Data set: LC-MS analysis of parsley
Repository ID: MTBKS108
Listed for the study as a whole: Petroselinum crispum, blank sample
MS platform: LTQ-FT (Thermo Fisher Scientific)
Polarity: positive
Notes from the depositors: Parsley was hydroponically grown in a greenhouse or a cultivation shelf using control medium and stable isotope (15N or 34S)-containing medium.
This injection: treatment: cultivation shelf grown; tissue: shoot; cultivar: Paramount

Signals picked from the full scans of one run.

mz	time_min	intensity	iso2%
394.907	47.87	4.5e4	-
651.069	47.87	4.3e4	-
651.059	47.87	4.2e4	-
651.238	47.87	4.1e4	-
460.726	47.87	4.1e4	-
483.072	47.90	4.9e4	-
1125.872	47.93	7.2e4	-
368.597	47.93	5.0e4	-
523.349	47.96	6.2e4	-
394.913	47.96	5.5e4	-
425.300	47.98	5.0e4	-
552.876	48.01	1.3e5	-
691.090	48.01	1.2e5	-
502.614	48.01	8.4e4	-
552.902	48.03	8.5e4	-
598.193	48.03	6.0e4	-
541.229	48.03	4.2e4	-
1382.179	48.06	6.5e4	-
691.116	48.08	1.1e5	-
614.339	48.08	5.7e4	-
921.472	48.08	5.4e4	-
614.328	48.11	1.3e5	-
552.896	48.11	1.2e5	-
502.637	48.11	6.3e4	-
368.593	48.18	3.9e4	-
535.109	48.21	4.6e4	-
434.202	48.21	4.4e4	-
642.219	48.25	1.0e5	-
417.176	48.27	7.6e4	-
789.841	48.27	6.0e4	-
652.120	48.27	5.3e4	-
399.165	48.27	4.5e4	-
368.602	48.27	4.3e4	-
425.310	48.27	4.0e4	-
921.484	48.27	4.0e4	-
614.334	48.29	1.2e5	-
301.071	48.29	1.1e5	-
552.902	48.29	1.1e5	-
502.637	48.29	7.6e4	-
394.931	48.29	5.1e4	-
721.199	48.29	4.5e4	-
921.458	48.31	4.6e4	-
502.630	48.34	8.6e4	-
682.127	48.34	6.4e4	-
1382.159	48.34	6.1e4	-
394.923	48.34	5.3e4	-
599.197	48.34	4.8e4	-
434.203	48.34	4.7e4	-
425.304	48.34	4.5e4	-
417.176	48.36	7.8e4	-
434.181	48.36	7.3e4	-
457.207	48.38	1.4e5	-
651.116	48.40	5.4e4	-
614.322	48.47	1.1e5	-
463.124	48.47	7.3e4	-
691.111	48.49	1.1e5	-
614.295	48.51	1.0e5	-
552.867	48.51	8.5e4	-
502.608	48.51	6.1e4	-
1382.119	48.51	4.9e4	-
613.248	48.51	4.2e4	-
691.092	48.53	7.8e4	-
552.875	48.53	7.2e4	-
434.181	48.55	4.5e4	-
136.237	48.55	4.3e4	-
598.196	48.58	6.2e4	-
467.095	48.60	5.7e4	-
614.351	48.63	1.3e5	-
552.918	48.63	9.9e4	-
502.653	48.63	6.9e4	-
614.364	48.63	4.2e4	-
551.140	48.65	1.5e5	-
612.245	48.65	1.1e5	-
1361.233	48.65	9.8e4	35
682.191	48.65	7.4e4	-
136.237	48.65	5.9e4	-
614.340	48.68	1.3e5	-
552.908	48.68	1.1e5	-
467.096	48.68	9.9e4	-
368.607	48.68	4.6e4	-
474.197	48.70	1.2e5	-
691.117	48.73	1.3e5	-
502.636	48.73	8.9e4	-
451.121	48.73	7.6e4	-
1365.342	48.73	7.1e4	-
1105.770	48.73	6.3e4	-
683.128	48.73	4.3e4	-
549.125	48.75	6.4e4	-
524.086	48.75	5.5e4	-
425.309	48.75	4.7e4	-
614.310	48.78	1.2e5	-
302.074	48.78	5.7e4	-
490.192	48.78	4.5e4	-
615.793	48.78	4.2e4	-
497.114	48.80	1.3e5	-
502.623	48.80	9.4e4	-
789.831	48.80	8.4e4	-
394.920	48.80	6.8e4	-
460.740	48.80	5.5e4	-
446.158	48.80	5.3e4	-
